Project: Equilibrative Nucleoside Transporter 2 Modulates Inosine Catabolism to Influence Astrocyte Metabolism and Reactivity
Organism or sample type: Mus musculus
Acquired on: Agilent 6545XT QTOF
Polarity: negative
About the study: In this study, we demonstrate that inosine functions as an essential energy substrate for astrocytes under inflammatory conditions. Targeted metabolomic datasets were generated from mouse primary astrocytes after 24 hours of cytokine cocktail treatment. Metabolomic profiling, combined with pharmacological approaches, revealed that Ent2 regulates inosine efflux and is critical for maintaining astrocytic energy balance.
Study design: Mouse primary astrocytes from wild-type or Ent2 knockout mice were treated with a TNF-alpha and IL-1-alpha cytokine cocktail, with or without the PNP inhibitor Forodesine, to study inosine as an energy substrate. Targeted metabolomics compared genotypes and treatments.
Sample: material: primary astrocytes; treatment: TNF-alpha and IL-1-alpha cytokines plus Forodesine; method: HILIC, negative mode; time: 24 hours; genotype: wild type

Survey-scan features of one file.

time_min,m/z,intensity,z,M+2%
11.61,463.0,6.7e2,-,-
11.61,467.1,6.1e2,-,-
11.61,416.1,5.7e2,-,-
11.63,467.0,7.0e2,-,-
11.63,544.8,5.4e2,-,-
11.64,426.6,4.1e2,-,-
11.66,484.4,4.1e2,-,-
11.66,463.0,7.7e2,-,-
11.66,478.1,7.2e2,-,-
11.69,489.7,6.1e2,-,-
11.69,622.8,4.0e2,-,-
11.70,469.4,5.4e2,-,-
11.71,483.4,1.1e3,-,-
11.71,237.6,5.0e2,-,-
11.71,79.0,3.9e2,-,-
11.71,445.0,3.6e2,-,-
11.72,469.1,7.2e2,-,-
11.72,617.1,6.2e2,-,-
11.72,623.1,4.9e2,-,-
11.72,120.0,4.5e2,-,-
11.75,79.0,4.1e2,-,-
11.76,272.1,3.6e2,-,-
11.78,281.5,4.6e2,-,-
11.78,477.4,4.3e2,-,-
11.78,347.1,3.9e2,-,-
11.80,120.0,5.9e2,-,-
11.82,477.7,9.0e2,-,-
11.84,467.1,6.1e2,-,-
11.88,451.7,4.0e2,-,-
11.88,471.5,4.0e2,-,-
11.93,463.0,5.8e2,-,-
11.94,456.1,4.3e2,-,-
11.95,272.1,4.1e2,-,-
11.95,423.1,3.6e2,-,-
11.96,484.1,8.1e2,-,-
11.98,120.0,5.1e2,-,-
12.01,467.4,4.4e2,-,-
12.02,467.1,5.3e2,-,-
12.05,463.0,6.4e2,-,-
12.07,451.7,3.7e2,-,-
12.08,463.1,6.5e2,-,-
12.09,463.4,3.9e2,-,-
12.10,147.0,1.0e3,-,-
12.18,85.0,4.7e2,-,-
12.19,100.9,6.1e3,-,-
12.21,83.0,1.4e3,-,-
12.23,98.9,2.3e4,-,-
12.25,463.0,5.6e2,-,-
12.29,73.0,4.0e2,-,-
12.30,463.1,5.3e2,-,-
12.38,146.0,1.2e4,-,-
12.44,208.0,3.6e2,-,-
12.45,469.1,3.7e2,-,-
12.47,78.9,3.6e2,-,-
12.57,463.1,3.9e2,-,-
12.61,477.4,4.0e2,-,-
12.64,66.0,1.2e3,-,-
12.67,190.0,5.6e3,-,-
12.68,234.0,1.8e3,-,-
12.68,80.9,4.2e2,-,-
12.70,463.0,3.7e2,-,-
12.73,78.9,4.1e2,-,-
12.75,463.0,4.8e2,-,-
12.82,99.0,4.5e2,-,-
13.25,478.1,3.9e2,-,-
13.29,80.9,3.7e2,-,-
13.31,147.0,7.6e2,-,-
13.75,283.3,4.2e2,-,-
13.77,73.0,4.6e2,-,-
13.78,69.0,3.9e2,-,-
13.95,147.0,3.8e2,-,-
14.01,83.0,3.6e2,-,-
14.03,121.0,3.7e2,-,-
14.47,99.0,4.7e2,-,-
15.21,73.0,4.3e2,-,-
15.47,73.0,4.3e2,-,-
15.52,69.0,3.6e2,-,-
15.56,99.0,3.7e2,-,-
15.86,99.0,3.8e2,-,-
